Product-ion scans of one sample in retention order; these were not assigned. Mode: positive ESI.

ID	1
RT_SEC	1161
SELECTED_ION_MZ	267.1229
                Mass    RelativeIntensity
-----------------------------------------
            134.9460                   19
            166.9973                   26
            185.0035                   22
            198.9616                   26
            199.1692                   21
            200.9185                   22
            208.0410                   19
            210.0909                   22
            210.9882                   25
            214.0464                   24
            236.9340                   22
            248.0286                   19
            248.9376                   20
            248.9690                   20
            254.7501                   35
            255.9480                   26
            257.0722                   19
            267.1194                  100

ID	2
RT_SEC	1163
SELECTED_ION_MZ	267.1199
                Mass    RelativeIntensity
-----------------------------------------
            135.0016                   38
            135.9422                   47
            148.0827                   33
            169.0827                   41
            193.9119                   32
            195.9302                   45
            197.8945                   35
            210.8786                   36
            211.0288                   34
            221.9201                   43
            224.1323                   43
            227.1102                   38
            230.9426                   55
            237.0240                   45
            251.9398                   33
            253.9068                   40
            265.1058                   42
            267.1198                  100

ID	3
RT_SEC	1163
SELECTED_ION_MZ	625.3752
                Mass    RelativeIntensity
-----------------------------------------
            211.1155                   25
            391.8625                   46
            448.2418                   24
            487.3044                   26
            488.7936                   27
            501.8395                   30
            520.3280                   30
            539.8068                   24
            549.9624                   31
            551.5070                   25
            562.8420                   30
            580.2547                   29
            586.8016                   25
            588.4164                   33
            604.9254                   31
            623.2951                   25
            623.3605                   42
            625.3665                  100

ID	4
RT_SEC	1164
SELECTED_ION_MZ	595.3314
                Mass    RelativeIntensity
-----------------------------------------
            207.0271                   37
            217.0857                   28
            259.1777                   28
            359.2619                   23
            409.9649                   38
            462.8194                   26
            464.8793                   21
            482.1342                   19
            502.9984                   19
            503.8192                   28
            506.2770                   34
            523.2986                   20
            537.3398                   29
            538.7908                   19
            544.8124                   33
            565.8558                   22
            572.1595                   24
            595.3289                  100

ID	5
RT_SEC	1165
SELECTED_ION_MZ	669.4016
                Mass    RelativeIntensity
-----------------------------------------
            182.0862                   30
            266.7520                   43
            333.0408                   31
            367.0947                   21
            392.2091                   22
            415.1429                   23
            489.9111                   27
            497.0803                   24
            536.5318                   26
            567.1149                   27
            568.7450                   34
            574.9980                   20
            580.7628                   28
            599.7722                   26
            608.3295                   31
            652.6700                   26
            667.4542                   26
            669.3946                  100

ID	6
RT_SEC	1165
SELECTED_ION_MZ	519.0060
                Mass    RelativeIntensity
-----------------------------------------
            322.8540                   48
            325.8802                   38
            329.2198                   34
            338.9820                   43
            359.8842                   54
            424.2800                   50
            442.4888                   37
            446.8664                   33
            451.4979                   37
            469.8316                   37
            470.0385                   37
            474.8575                   37
            480.4763                   47
            480.4850                   42
            498.4921                  100
            499.0018                   49
            500.9937                   39
            508.0164                   57

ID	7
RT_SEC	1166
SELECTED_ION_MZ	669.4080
                Mass    RelativeIntensity
-----------------------------------------
            125.0918                   29
            322.9576                   18
            335.9137                   18
            343.9091                   25
            369.0822                   29
            427.2176                   17
            458.8241                   25
            481.9335                   29
            491.4703                   25
            528.2549                   31
            533.7166                   18
            583.7375                   24
            588.7590                   23
            592.7753                   24
            611.9148                   19
            659.8574                   23
            667.2332                   21
            669.4006                  100

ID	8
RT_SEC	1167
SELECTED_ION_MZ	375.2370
                Mass    RelativeIntensity
-----------------------------------------
            151.0837                   19
            188.9871                   14
            248.9377                   15
            265.0948                   19
            269.9178                   17
            272.8889                   14
            308.9022                   15
            313.2791                   14
            317.2227                   15
            327.4001                   14
            327.9004                   21
            328.8985                   14
            330.8596                   14
            334.8756                   15
            336.8734                   19
            354.8851                   27
            373.1655                   18
            375.2376                  100

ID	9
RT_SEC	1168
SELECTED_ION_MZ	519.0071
                Mass    RelativeIntensity
-----------------------------------------
            207.0556                   31
            322.8288                   31
            389.9203                   34
            419.8840                   31
            434.8214                   32
            451.4891                   34
            460.8065                   48
            469.8312                   36
            480.4796                   42
            480.4964                   31
            480.9777                   38
            490.2188                   34
            498.2199                   31
            498.4798                  100
            507.4997                   64
            508.0191                   43
            510.0106                   51
            511.3542                   34

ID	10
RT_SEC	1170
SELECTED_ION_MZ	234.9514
                Mass    RelativeIntensity
-----------------------------------------
             96.9967                   27
            112.0806                   27
            122.0678                   27
            133.9824                   26
            151.0300                   27
            157.0880                   51
            170.9573                   42
            173.9393                   28
            175.9909                   28
            176.9154                   34
            178.9099                   31
            182.9378                   34
            198.9272                   45
            208.9209                   27
            213.9273                   43
            215.1268                  100
            216.9472                   56
            217.1297                   32

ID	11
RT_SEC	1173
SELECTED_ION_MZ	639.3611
                Mass    RelativeIntensity
-----------------------------------------
            185.7807                   32
            196.9641                   45
            332.0144                   38
            357.9214                   45
            368.8987                   36
            370.9295                   34
            428.8506                   40
            460.7896                   41
            464.8730                   48
            468.9524                   33
            473.1169                   33
            474.9439                   46
            475.1996                   35
            482.8767                   31
            513.7087                   57
            546.8657                   33
            567.3313                   31
            639.3557                  100

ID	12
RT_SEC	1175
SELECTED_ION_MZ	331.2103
                Mass    RelativeIntensity
-----------------------------------------
            144.0836                   38
            146.0667                   36
            186.0219                   37
            223.0380                   35
            226.9661                   36
            228.9416                   39
            234.9771                   36
            241.1036                   34
            256.9128                   36
            257.0339                   34
            260.9133                   42
            261.8815                   36
            267.9774                   76
            270.3196                   39
            280.8992                   36
            290.8946                   40
            299.9076                   45
            331.2131                  100

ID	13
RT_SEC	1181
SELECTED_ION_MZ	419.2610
                Mass    RelativeIntensity
-----------------------------------------
            123.0782                    8
            151.0739                    5
            225.2828                    5
            257.0755                    6
            264.0695                    6
            281.8900                   11
            302.8857                    6
            330.4004                    6
            347.2172                    6
            351.3794                    7
            357.8498                    7
            361.2264                    6
            370.9715                    6
            375.0461                    5
            385.2071                    8
            402.3388                    6
            417.2149                    6
            419.2605                  100

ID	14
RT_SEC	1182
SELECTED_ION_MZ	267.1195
                Mass    RelativeIntensity
-----------------------------------------
            125.9828                   38
            132.9898                   28
            180.9128                   27
            180.9422                   30
            187.0376                   38
            191.9398                   28
            209.9440                   26
            210.1890                   28
            212.9139                   28
            214.9492                   30
            216.9216                   26
            229.0650                   35
            235.9445                   26
            242.8823                   28
            243.9153                   33
            264.1212                   26
            265.1086                   28
            267.1196                  100

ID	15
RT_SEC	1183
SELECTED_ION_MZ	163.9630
                Mass    RelativeIntensity
-----------------------------------------
             73.9896                   18
            101.0369                   44
            115.9724                   46
            120.0288                   38
            121.0221                   71
            124.9741                   50
            128.9078                   13
            133.9794                  100
            136.9353                   49
            138.0685                   49
            140.0663                   37
            142.9827                   47
            146.9645                   47
            148.9891                   24
            149.9493                   33
            150.9835                   44
            158.9911                   19

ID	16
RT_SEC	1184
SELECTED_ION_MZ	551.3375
                Mass    RelativeIntensity
-----------------------------------------
             48.0468                   12
            398.4357                   14
            405.2598                   16
            421.7727                   16
            442.8608                   20
            448.1406                   12
            454.7695                   12
            463.9407                   16
            470.9827                   13
            477.7909                   13
            501.8483                   15
            509.7907                   16
            511.8355                   17
            532.5272                   13
            535.1943                   12
            537.9879                   15
            549.3562                   14
            551.3387                  100

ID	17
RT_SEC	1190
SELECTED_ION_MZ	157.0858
                Mass    RelativeIntensity
-----------------------------------------
             97.0028                   35
            106.9649                   32
            113.9685                   31
            115.9714                   92
            117.1018                   29
            122.0087                   31
            122.9352                   27
            124.9741                   72
            124.9897                   36
            132.0219                   24
            133.0405                   35
            133.9794                  100
            134.9420                   32
            135.8743                   26
            142.9850                   75
            147.0998                   31
            154.9160                   38
            155.1082                   31

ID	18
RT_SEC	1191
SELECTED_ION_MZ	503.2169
                Mass    RelativeIntensity
-----------------------------------------
            195.0350                   16
            213.0455                   27
            222.1543                   10
            231.0565                   39
            250.0970                   10
            254.0591                   11
            289.0977                   17
            289.1544                   13
            291.1189                   11
            337.4170                   12
            350.3072                   15
            391.4260                   12
            407.7860                   12
            409.4621                   14
            427.2959                   14
            457.4199                   12
            485.3403                   12
            503.2181                  100

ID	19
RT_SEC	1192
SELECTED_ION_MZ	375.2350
                Mass    RelativeIntensity
-----------------------------------------
             65.0271                   25
            127.9794                   24
            148.0417                   22
            171.1027                   27
            177.0424                   21
            213.0442                   26
            231.0438                   22
            254.0210                   21
            263.0916                   21
            271.0823                   31
            280.9630                   22
            289.0800                   27
            315.9989                   22
            332.9538                   27
            333.8397                   28
            336.8654                   41
            367.0834                   22
            375.2308                  100

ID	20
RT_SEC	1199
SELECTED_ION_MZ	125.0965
                Mass    RelativeIntensity
-----------------------------------------
            105.0678                   48
            107.0809                   34
            122.9327                   33
            125.0935                  100

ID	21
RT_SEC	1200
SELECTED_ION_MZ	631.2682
                Mass    RelativeIntensity
-----------------------------------------
            221.2628                    7
            254.0366                    7
            255.0596                  100
            255.1043                   11
            256.0617                   16
            269.0299                    8
            440.1223                    9
            441.0674                    7
            441.1059                    7
            443.1570                   21
            443.2098                   23
            444.1485                   16
            445.1293                   18
            450.0442                    7
            450.6951                    7
            457.1346                   11
            458.1346                   12
            613.2385                   11

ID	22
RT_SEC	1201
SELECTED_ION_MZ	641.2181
                Mass    RelativeIntensity
-----------------------------------------
            211.0883                   27
            245.0751                   16
            247.2245                   16
            265.0009                   14
            289.1000                   16
            381.1940                   17
            381.9437                   16
            383.1688                   16
            415.1952                   19
            440.3870                   15
            449.0081                   15
            451.0133                   17
            451.1258                   17
            453.1185                   28
            455.1169                   15
            471.1201                   21
            472.1529                   15
            639.3924                  100

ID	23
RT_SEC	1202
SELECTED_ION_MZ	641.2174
                Mass    RelativeIntensity
-----------------------------------------
            211.0939                   12
            228.0731                   16
            267.0150                   11
            286.0467                   12
            434.1088                   14
            449.0200                   13
            449.9991                   11
            450.1087                   11
            453.1034                   26
            454.1216                   17
            454.5577                   11
            455.1307                   11
            474.0994                   13
            571.2942                   11
            605.2017                   16
            606.0411                   11
            637.1824                   13
            639.3968                  100

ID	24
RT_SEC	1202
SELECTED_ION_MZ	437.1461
                Mass    RelativeIntensity
-----------------------------------------
            155.9619                   37
            156.9643                   39
            176.9920                   43
            177.0397                   50
            205.0302                   46
            206.0298                   40
            211.0895                   43
            249.0477                   79
            251.0355                   56
            265.0424                   48
            279.0629                   43
            339.6522                   49
            415.9777                   38
            418.1055                   51
            421.1456                   42
            434.2041                   40
            435.1334                   55
            437.1430                  100

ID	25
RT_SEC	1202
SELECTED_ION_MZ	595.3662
                Mass    RelativeIntensity
-----------------------------------------
            211.0953                    6
            217.0798                    5
            217.1033                    5
            218.9678                    5
            243.0560                    6
            245.0814                    5
            276.9311                    5
            337.1137                    6
            373.0888                    8
            391.6540                    6
            400.4666                    5
            402.1955                    6
            416.1684                    6
            449.2654                    6
            476.7572                    7
            579.0914                    5
            581.0645                    5
            595.3614                  100

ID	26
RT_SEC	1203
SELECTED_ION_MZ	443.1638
                Mass    RelativeIntensity
-----------------------------------------
            125.0984                    8
            136.1640                    9
            147.1122                   11
            235.0166                    8
            249.0932                   18
            254.1287                    8
            254.9186                    8
            255.1183                  100
            255.1822                   17
            256.1235                   23
            273.1192                   10
            299.1471                    9
            306.9763                    9
            317.1670                    8
            323.1507                    8
            325.1461                    9
            405.1200                    8
            420.7405                    8

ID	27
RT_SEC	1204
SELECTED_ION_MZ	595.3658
                Mass    RelativeIntensity
-----------------------------------------
            180.1595                    6
            217.0389                    4
            218.9619                    7
            227.0653                    7
            245.0628                    6
            361.1868                    6
            395.0615                    5
            405.1520                    4
            407.0835                    5
            407.2038                    5
            409.0034                    5
            409.0316                    4
            409.0798                    4
            480.0802                    6
            501.2430                    4
            591.3674                    4
            593.4049                    4
            595.3638                  100

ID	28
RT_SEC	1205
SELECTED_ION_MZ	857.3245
                Mass    RelativeIntensity
-----------------------------------------
            129.0998                   22
            211.0931                   39
            217.1325                   25
            233.0670                   26
            238.1242                   32
            282.0203                   26
            479.1523                   21
            481.1098                  100
            481.1621                   22
            482.1144                   28
            485.1033                   23
            494.1273                   24
            499.1081                   21
            657.2393                   26
            665.1799                   28
            666.2097                   22
            669.2266                   32
            761.3087                   24

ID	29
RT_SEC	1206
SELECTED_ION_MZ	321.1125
                Mass    RelativeIntensity
-----------------------------------------
            117.0369                   36
            121.1030                   37
            135.0084                   32
            157.0140                   37
            208.0897                   38
            209.0454                   60
            211.0941                  100
            215.1241                   47
            227.0618                   36
            230.0948                   40
            244.2290                   34
            245.0742                   45
            247.0723                   38
            264.0952                   33
            303.1071                   37
            304.1119                   45
            319.2338                   54
            321.1145                   46

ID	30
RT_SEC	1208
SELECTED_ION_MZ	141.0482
                Mass    RelativeIntensity
-----------------------------------------
             65.9346                    5
             96.0903                   49
            105.0252                   42
            132.0446                  100
            139.0072                   44

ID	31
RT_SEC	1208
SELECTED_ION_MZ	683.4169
                Mass    RelativeIntensity
-----------------------------------------
            135.0063                   16
            136.0759                   27
            153.0505                   15
            237.1253                   15
            245.0723                   23
            375.2007                   16
            401.1739                   15
            413.7425                   20
            471.1043                   15
            479.1834                   15
            497.0939                   20
            497.9854                   21
            498.0875                   18
            504.2930                   24
            548.3274                   15
            597.0972                   21
            628.1503                   18
            683.4269                  100

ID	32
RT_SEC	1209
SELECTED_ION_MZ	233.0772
                Mass    RelativeIntensity
-----------------------------------------
            122.0571                   49
            128.9894                   38
            142.9762                   31
            159.0115                   36
            160.0513                   33
            162.9523                   32
            168.9202                   43
            180.9266                   33
            187.0299                   38
            190.9581                   36
            192.0312                   35
            194.9076                   33
            194.9583                   37
            203.9405                   41
            207.8781                   32
            216.9342                   47
            218.0305                   32
            233.0738                  100

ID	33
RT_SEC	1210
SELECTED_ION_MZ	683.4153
                Mass    RelativeIntensity
-----------------------------------------
            156.1063                   31
            361.6788                   24
            413.1607                   25
            439.9751                   30
            470.7724                   28
            475.0186                   22
            480.2945                   32
            495.8228                   28
            500.3316                   27
            502.8388                   35
            583.4455                   25
            585.5175                   26
            591.6876                   26
            620.9901                   24
            622.3535                   22
            663.9973                   27
            680.2979                   22
            683.4167                  100

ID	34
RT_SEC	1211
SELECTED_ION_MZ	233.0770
                Mass    RelativeIntensity
-----------------------------------------
            109.0240                   34
            164.1065                   33
            170.9600                   50
            175.9039                   29
            189.1322                   31
            198.9319                   55
            199.0685                   43
            200.0396                   48
            200.9498                   30
            202.9476                   36
            208.0613                   38
            208.9227                   31
            213.0007                   37
            214.9378                   31
            216.9450                   31
            228.9479                   29
            231.0841                   38
            233.0792                  100

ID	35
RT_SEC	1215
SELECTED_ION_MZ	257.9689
                Mass    RelativeIntensity
-----------------------------------------
             57.9221                   40
            125.9406                   43
            140.9149                   38
            158.9286                   50
            161.9636                   52
            162.1231                   46
            166.1455                   49
            169.0802                   38
            198.9189                   38
            208.0470                   39
            216.9432                  100
            218.9090                   52
            224.0134                   50
            234.9486                   74
            236.9537                   43
            238.9137                   58
            247.0091                   44
            252.9551                   52

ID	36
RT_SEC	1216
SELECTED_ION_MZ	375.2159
                Mass    RelativeIntensity
-----------------------------------------
            162.9369                   38
            191.0293                   34
            290.9066                   36
            294.8459                   39
            298.9058                   39
            299.9105                   33
            309.1683                   33
            318.8708                   32
            318.9538                   43
            320.3759                   35
            322.8650                   37
            329.8931                   34
            330.3936                   41
            334.8761                   34
            337.8738                   34
            365.4471                   37
            367.4455                   34
            375.2148                  100

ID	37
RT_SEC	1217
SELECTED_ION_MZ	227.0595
                Mass    RelativeIntensity
-----------------------------------------
             58.0887                   42
            103.0557                   37
            122.9681                   36
            138.9649                   64
            139.0024                   35
            147.0827                   39
            148.9536                   62
            156.9706                   87
            166.9552                   39
            169.0569                   36
            171.0146                   41
            174.9833                  100
            184.9334                   35
            184.9687                   82
            185.9651                   35
            188.0917                   35
            206.0778                   37
            217.0946                   44

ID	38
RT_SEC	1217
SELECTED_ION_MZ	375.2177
                Mass    RelativeIntensity
-----------------------------------------
            187.9772                   21
            194.9462                   18
            243.0530                   16
            249.1025                   16
            276.0352                   22
            283.0800                   15
            290.9017                   19
            296.9938                   18
            299.9000                   19
            328.1599                   19
            331.2072                   16
            334.9079                   16
            336.9423                   17
            354.8789                   24
            355.8871                   18
            356.8841                   16
            373.2055                   37
            375.2154                  100

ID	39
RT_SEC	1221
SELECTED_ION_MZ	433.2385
                Mass    RelativeIntensity
-----------------------------------------
            176.1253                   28
            204.8383                   35
            294.8796                   26
            304.8962                   41
            331.2033                   28
            336.8799                   31
            339.8683                   36
            345.4262                   30
            359.9179                   53
            361.2139                   30
            364.9222                   38
            370.4203                   32
            373.8341                   35
            383.0131                   31
            389.8535                   33
            414.8671                   37
            431.1927                   28
            433.2367                  100

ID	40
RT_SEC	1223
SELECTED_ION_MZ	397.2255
                Mass    RelativeIntensity
-----------------------------------------
            135.0547                   24
            141.9909                   24
            153.0306                   26
            162.1078                   24
            211.0837                   26
            262.9141                   36
            293.1715                   25
            299.8998                   29
            300.9407                   32
            302.9101                   29
            319.3798                   28
            354.1956                   30
            366.8851                   34
            371.8378                   28
            377.9135                   26
            394.2160                   28
            394.7294                   24
            397.2199                  100

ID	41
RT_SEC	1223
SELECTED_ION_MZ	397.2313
                Mass    RelativeIntensity
-----------------------------------------
            211.1011                   15
            294.8286                   14
            294.8969                   16
            296.9286                   13
            327.3895                   14
            338.8977                   16
            357.8651                   12
            359.8719                   14
            359.8955                   21
            373.6729                   21
            374.3613                   14
            377.8906                   13
            377.9054                   16
            378.9026                   16
            379.9014                   13
            380.8216                   17
            394.7255                   12
            397.2265                  100

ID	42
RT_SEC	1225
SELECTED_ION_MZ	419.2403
                Mass    RelativeIntensity
-----------------------------------------
             89.0585                   51
            171.0301                   42
            269.9408                   52
            273.8689                   52
            276.9212                   41
            282.9863                   45
            303.0555                   47
            303.8972                   60
            349.8865                   40
            351.0144                   53
            359.8690                   47
            370.8914                   47
            374.8847                   47
            378.8916                   40
            394.1585                   42
            398.8369                   62
            417.2395                  100
            417.4675                   40

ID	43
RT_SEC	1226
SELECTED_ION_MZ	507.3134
                Mass    RelativeIntensity
-----------------------------------------
            195.0933                   15
            234.0912                   15
            279.1559                   17
            283.0866                   15
            331.9022                   16
            342.3951                   18
            391.8389                   17
            397.9200                   16
            415.9168                   15
            420.8422                   16
            421.2339                   20
            431.8165                   16
            438.7862                   15
            443.4595                   20
            450.4842                   22
            487.8401                   15
            505.2924                   67
            507.3104                  100

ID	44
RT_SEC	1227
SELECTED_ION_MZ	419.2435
                Mass    RelativeIntensity
-----------------------------------------
            132.0445                   42
            213.0382                   51
            240.1291                   54
            260.9147                   54
            283.9035                   42
            294.8250                   41
            299.1396                   59
            299.2012                   58
            346.4100                   59
            370.8840                   50
            370.9640                   56
            379.8430                   64
            380.9302                   48
            398.7097                   45
            399.3532                   46
            402.4706                   64
            417.2421                  100
            417.2846                   46

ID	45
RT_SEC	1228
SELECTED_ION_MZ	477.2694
                Mass    RelativeIntensity
-----------------------------------------
            197.1400                   47
            212.9425                   35
            221.0618                   33
            227.0635                   41
            278.9134                   33
            319.9770                   32
            336.8707                   38
            338.9489                   35
            345.8588                   35
            361.2169                   34
            384.1036                   35
            395.3419                   53
            402.4148                   41
            404.8757                   38
            405.2511                   59
            447.2740                   43
            475.2170                   35
            477.2671                  100

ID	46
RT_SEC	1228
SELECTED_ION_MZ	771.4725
                Mass    RelativeIntensity
-----------------------------------------
            129.1030                   39
            187.1458                   50
            187.1566                   38
            212.1453                   37
            230.1287                   37
            271.1083                   45
            273.7109                   39
            326.1816                   50
            524.2770                   39
            571.9930                   42
            574.8547                   38
            581.8412                   43
            622.3870                   42
            638.8549                   41
            674.0199                   43
            752.3213                   38
            769.4616                   39
            771.4776                  100

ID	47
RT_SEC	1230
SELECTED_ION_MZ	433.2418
                Mass    RelativeIntensity
-----------------------------------------
            172.8526                   37
            215.0426                   38
            297.8475                   41
            330.1584                   37
            359.8727                   46
            361.2315                   53
            362.2342                   41
            375.2157                   35
            378.3924                   33
            381.1902                   34
            382.8459                   43
            387.8773                   38
            396.9368                   34
            407.1595                   35
            410.9236                   38
            428.1756                   36
            430.1859                   39
            433.2363                  100

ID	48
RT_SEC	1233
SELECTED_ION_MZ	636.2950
                Mass    RelativeIntensity
-----------------------------------------
            120.0812                  100
            141.1062                   55
            159.0789                   55
            259.1329                   61
            281.0829                   54
            309.1296                   62
            315.1404                   56
            458.7389                   59
            471.2031                   54
            481.2092                   51
            485.8878                   54
            507.1813                   59
            543.3793                   53
            575.2458                   85
            590.2701                   51
            595.7418                   52
            632.8432                   49
            634.4449                   57

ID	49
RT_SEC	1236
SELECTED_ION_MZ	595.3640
                Mass    RelativeIntensity
-----------------------------------------
            120.0048                   14
            132.0421                   18
            359.0130                   15
            422.1443                   16
            432.8706                   14
            441.9615                   14
            455.8981                   13
            458.0446                   15
            490.7957                   21
            500.7752                   18
            502.8687                   15
            518.1030                   14
            528.7802                   18
            560.2501                   14
            592.2908                   17
            592.4796                   16
            593.3482                   35
            595.3640                  100

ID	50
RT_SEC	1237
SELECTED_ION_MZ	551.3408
                Mass    RelativeIntensity
-----------------------------------------
             96.0043                   34
            272.8954                   34
            286.0919                   37
            346.9355                   30
            390.3718                   32
            418.1824                   34
            433.9385                   36
            441.2050                   30
            446.8532                   32
            460.1193                   32
            481.3700                   33
            495.8170                   32
            507.4922                   30
            511.9926                   38
            529.0132                   39
            538.5134                   33
            549.3153                  100
            551.3347                   49

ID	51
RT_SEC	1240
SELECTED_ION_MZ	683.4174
                Mass    RelativeIntensity
-----------------------------------------
            138.0895                   17
            147.0753                   18
            159.0826                   15
            201.1046                   20
            287.9178                   17
            362.1810                   14
            404.7274                   18
            419.1304                   16
            442.8439                   17
            494.8346                   14
            513.3975                   19
            518.2975                   15
            531.7288                   14
            558.8483                   14
            626.8542                   14
            652.3239                   19
            681.3907                   17
            683.4175                  100

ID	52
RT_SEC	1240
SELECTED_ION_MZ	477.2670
                Mass    RelativeIntensity
-----------------------------------------
            188.0887                   30
            235.0930                   28
            257.1551                   29
            258.9247                   30
            340.3962                   33
            373.8802                   40
            377.8701                   41
            386.8674                   29
            405.2363                   27
            407.1873                   43
            416.3952                   40
            420.2801                   36
            435.8502                   29
            445.1316                   34
            453.9428                   30
            456.8452                   28
            471.2285                   28
            477.2617                  100

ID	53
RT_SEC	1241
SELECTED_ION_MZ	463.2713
                Mass    RelativeIntensity
-----------------------------------------
            108.9201                   40
            133.0861                   48
            135.0015                   35
            291.9231                   41
            312.8392                   57
            343.8683                   53
            350.8688                   33
            359.1599                   35
            363.9162                   35
            383.1920                   40
            397.7412                   34
            414.7819                   50
            433.8516                   47
            439.2192                   34
            439.8737                   35
            446.8533                   34
            461.2726                   75
            463.2774                  100

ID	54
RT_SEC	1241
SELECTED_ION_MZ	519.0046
                Mass    RelativeIntensity
-----------------------------------------
            318.8751                   63
            363.1390                   62
            437.5040                   51
            441.8193                   71
            442.3168                   53
            442.9820                   70
            447.8711                   73
            449.2648                   62
            451.9665                   56
            480.4805                  100
            489.4876                   62
            491.2854                   64
            491.7652                   64
            498.4930                   63
            500.0011                   57
            507.4942                   53
            508.0096                   57
            517.4830                   55

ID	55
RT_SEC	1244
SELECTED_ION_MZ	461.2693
                Mass    RelativeIntensity
-----------------------------------------
             51.0418                   40
            171.0508                   39
            215.0076                   37
            247.0870                   37
            291.1050                   39
            292.9195                   40
            329.8765                   41
            359.9782                   51
            373.8264                   53
            376.3759                   45
            383.8580                   39
            399.7187                   45
            407.4724                   39
            413.1839                   41
            422.7778                   39
            458.6960                   50
            458.9175                   44
            461.2624                  100

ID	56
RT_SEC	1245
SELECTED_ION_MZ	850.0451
                Mass    RelativeIntensity
-----------------------------------------
            200.1103                   24
            246.1095                   25
            258.1157                   30
            258.1573                   25
            375.1538                   25
            377.1476                   30
            457.2660                   25
            495.9852                   25
            576.3282                   25
            591.7728                   24
            676.0134                   28
            676.9847                   28
            739.4392                   24
            783.3010                   28
            795.9232                   24
            807.9937                  100
            836.2801                   26
            850.0544                   66

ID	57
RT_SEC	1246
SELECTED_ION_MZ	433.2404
                Mass    RelativeIntensity
-----------------------------------------
            133.0998                   24
            149.0302                   19
            161.1394                   21
            230.1466                   22
            286.8794                   22
            288.1809                   21
            320.1795                   20
            332.9641                   18
            338.8094                   21
            342.0012                   24
            367.9061                   18
            375.2346                   24
            379.8362                   28
            382.7210                   27
            395.2032                   20
            396.8335                   19
            414.8466                   25
            433.2359                  100

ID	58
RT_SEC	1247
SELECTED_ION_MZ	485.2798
                Mass    RelativeIntensity
-----------------------------------------
            121.1031                   41
            177.1190                   49
            191.1336                   53
            272.0357                   38
            368.8836                   47
            368.9103                   41
            369.9001                   35
            384.8874                   41
            389.4691                   39
            417.2968                   47
            428.9043                   42
            433.8230                   36
            446.8641                   59
            450.4801                   47
            476.2407                   52
            482.2723                   58
            483.7424                   38
            485.2854                  100

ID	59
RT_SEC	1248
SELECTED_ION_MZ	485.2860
                Mass    RelativeIntensity
-----------------------------------------
            177.1218                   21
            207.0530                   20
            211.0521                   31
            314.8476                   23
            329.1550                   21
            332.8559                   19
            380.8452                   18
            392.8593                   22
            396.8738                   24
            415.1025                   28
            423.9690                   23
            428.8450                   27
            436.8593                   24
            441.4899                   18
            451.5065                   22
            456.2596                   19
            464.8785                   42
            485.2813                  100

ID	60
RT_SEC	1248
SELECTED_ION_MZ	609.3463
                Mass    RelativeIntensity
-----------------------------------------
            201.1133                   36
            251.1516                   30
            368.8647                   26
            399.1191                   37
            404.8080                   36
            435.2740                   34
            469.2888                   29
            479.3139                   34
            490.2943                   34
            515.8748                   27
            516.8146                   27
            519.9112                   32
            537.3217                   38
            538.3051                   28
            547.3220                   31
            565.2982                   34
            598.5994                   47
            609.3532                  100

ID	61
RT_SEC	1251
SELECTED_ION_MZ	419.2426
                Mass    RelativeIntensity
-----------------------------------------
            212.9165                   33
            242.9105                   28
            277.8486                   34
            307.3737                   33
            331.1023                   25
            332.9683                   24
            347.8663                   25
            356.9030                   27
            360.8733                   28
            370.8954                   36
            381.0586                   25
            385.3169                   33
            386.8797                   31
            389.1554                   27
            398.0631                   24
            401.0467                   25
            404.6960                   24
            419.2443                  100

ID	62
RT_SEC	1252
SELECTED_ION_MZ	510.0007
                Mass    RelativeIntensity
-----------------------------------------
            137.0610                   42
            277.1859                   44
            309.1155                   38
            352.0583                   44
            361.8597                   38
            369.7854                   48
            404.8317                   48
            406.8346                   44
            412.2429                   42
            421.8464                   39
            422.3979                   48
            424.9929                   42
            451.8865                   42
            460.8324                   44
            479.8187                   39
            481.7851                   38
            497.5546                   47
            507.3114                  100

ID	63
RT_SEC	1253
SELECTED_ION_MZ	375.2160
                Mass    RelativeIntensity
-----------------------------------------
            163.0205                   45
            163.1195                   42
            197.9673                   41
            268.9257                   39
            269.9767                   51
            290.9168                   43
            307.9769                   48
            310.0147                   39
            319.9700                   42
            335.3854                   41
            335.9209                   43
            337.8698                   44
            352.9020                   46
            352.9506                   48
            354.8853                  100
            359.8954                   63
            366.9041                   51
            372.8906                   41

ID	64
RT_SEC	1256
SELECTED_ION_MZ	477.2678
                Mass    RelativeIntensity
-----------------------------------------
            177.1135                   23
            202.1180                   30
            227.0529                   29
            227.7576                   26
            306.1681                   38
            313.2260                   30
            319.8664                   27
            379.3751                   32
            380.9220                   28
            419.2617                   48
            419.3419                   30
            427.0321                   34
            427.8173                   34
            448.8392                   24
            457.7167                   28
            458.1805                   31
            469.2620                   28
            477.2654                  100

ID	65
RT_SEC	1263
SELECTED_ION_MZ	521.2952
                Mass    RelativeIntensity
-----------------------------------------
            140.1064                   42
            253.1975                   32
            389.8811                   38
            392.3901                   44
            412.8324                   34
            413.9482                   36
            433.4915                   40
            442.4931                   36
            463.2777                   56
            479.9230                   36
            480.4807                   38
            486.7865                   42
            489.4729                   39
            498.4801                   72
            498.9942                   66
            507.4896                   63
            509.5110                   34
            521.3020                  100

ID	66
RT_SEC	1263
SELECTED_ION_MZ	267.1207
                Mass    RelativeIntensity
-----------------------------------------
            136.9330                   40
            137.1332                   44
            170.9599                   30
            182.0647                   40
            183.0318                   36
            184.1365                   47
            195.9079                   43
            201.9458                   42
            204.9238                   40
            215.1884                   33
            216.9333                   33
            226.9723                   39
            230.9296                   61
            231.9027                   42
            245.0751                   33
            254.9280                   42
            258.9184                   41
            267.1219                  100

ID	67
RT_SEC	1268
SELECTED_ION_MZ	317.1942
                Mass    RelativeIntensity
-----------------------------------------
            129.1426                   18
            138.9296                   22
            163.1498                   20
            194.8349                   17
            204.9435                   19
            212.9190                   24
            215.9297                   21
            220.9227                   17
            232.9302                   28
            242.8914                   18
            255.9320                   18
            260.9061                   20
            264.8842                   27
            297.9090                   23
            301.0818                   27
            302.2768                   18
            310.9568                   20
            317.1902                  100

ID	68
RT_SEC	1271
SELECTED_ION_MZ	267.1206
                Mass    RelativeIntensity
-----------------------------------------
            116.9294                   23
            146.1051                   19
            167.1490                   25
            173.0095                   21
            180.9181                   28
            182.9161                   19
            182.9377                   27
            185.8999                   30
            230.9347                   24
            232.0147                   18
            236.9014                   18
            245.1809                   26
            248.9659                   19
            252.9823                   16
            254.8549                   13
            254.8994                   18
            264.9459                   13
            267.1191                  100

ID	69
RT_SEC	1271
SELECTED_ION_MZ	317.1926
                Mass    RelativeIntensity
-----------------------------------------
            109.0966                   28
            136.8655                   26
            176.9681                   23
            184.9414                   24
            188.9652                   28
            196.9892                   21
            201.1187                   30
            214.9230                   32
            215.0921                   21
            234.0485                   32
            235.9872                   22
            245.1280                   21
            261.9025                   27
            271.8749                   28
            287.1120                   22
            297.9023                   26
            315.2249                   27
            317.1938                  100

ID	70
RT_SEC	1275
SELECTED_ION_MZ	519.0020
                Mass    RelativeIntensity
-----------------------------------------
             93.0715                   55
            216.2223                   44
            261.1438                   46
            284.8659                   38
            304.8686                   51
            355.2967                   38
            395.9036                   40
            416.9313                   60
            418.2072                   49
            447.2783                   47
            463.2801                   42
            463.3135                   47
            485.2787                   44
            493.2881                   38
            498.4908                   48
            498.6730                   40
            507.4806                  100
            507.5270                   57

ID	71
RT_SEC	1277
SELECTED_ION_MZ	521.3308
                Mass    RelativeIntensity
-----------------------------------------
             80.8947                   17
            109.1009                   19
            301.1238                   17
            330.8636                   26
            343.9979                   18
            383.8585                   21
            396.4897                   21
            404.4800                   21
            428.4888                   18
            442.4723                   21
            451.4897                   23
            452.0069                   18
            498.4970                   34
            498.9822                   29
            507.4980                   23
            508.0081                   21
            516.4952                   17
            521.3273                  100

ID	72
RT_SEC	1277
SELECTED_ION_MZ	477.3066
                Mass    RelativeIntensity
-----------------------------------------
             99.0383                   32
            131.0662                   29
            166.0840                   38
            317.8574                   45
            318.3610                   33
            344.0532                   26
            349.1842                   27
            367.8382                   40
            373.2005                   49
            405.2202                   32
            411.8477                   37
            419.2085                   28
            419.2541                   29
            424.2352                   36
            450.1682                   29
            475.2461                   32
            475.2717                   39
            477.3066                  100

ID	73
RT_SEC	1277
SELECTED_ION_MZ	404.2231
                Mass    RelativeIntensity
-----------------------------------------
            188.0645                   83
            233.0733                   79
            237.1283                   83
            242.9229                   75
            280.9230                   60
            282.8460                   73
            297.8856                   78
            304.9140                   68
            324.9871                   65
            333.8943                   97
            349.0021                   73
            357.8653                  100
            361.0396                   71
            371.0180                   70
            379.0119                   71
            384.8214                   59
            400.9048                   70
            402.2157                   70

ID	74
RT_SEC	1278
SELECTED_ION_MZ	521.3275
                Mass    RelativeIntensity
-----------------------------------------
            140.0806                   11
            201.0993                   12
            219.0915                   12
            274.0040                   11
            285.1414                   13
            307.9911                   11
            350.8732                   11
            405.2122                   11
            422.8929                   14
            456.8120                   15
            458.8287                   11
            467.8169                   15
            480.4831                   24
            498.4966                   38
            500.4749                   21
            501.7019                   15
            507.4903                   24
            521.3286                  100

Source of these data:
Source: Mus musculus
Mass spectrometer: maXis
Material: serum
Dataset: Autism MIA mouse model 20140808
Accession: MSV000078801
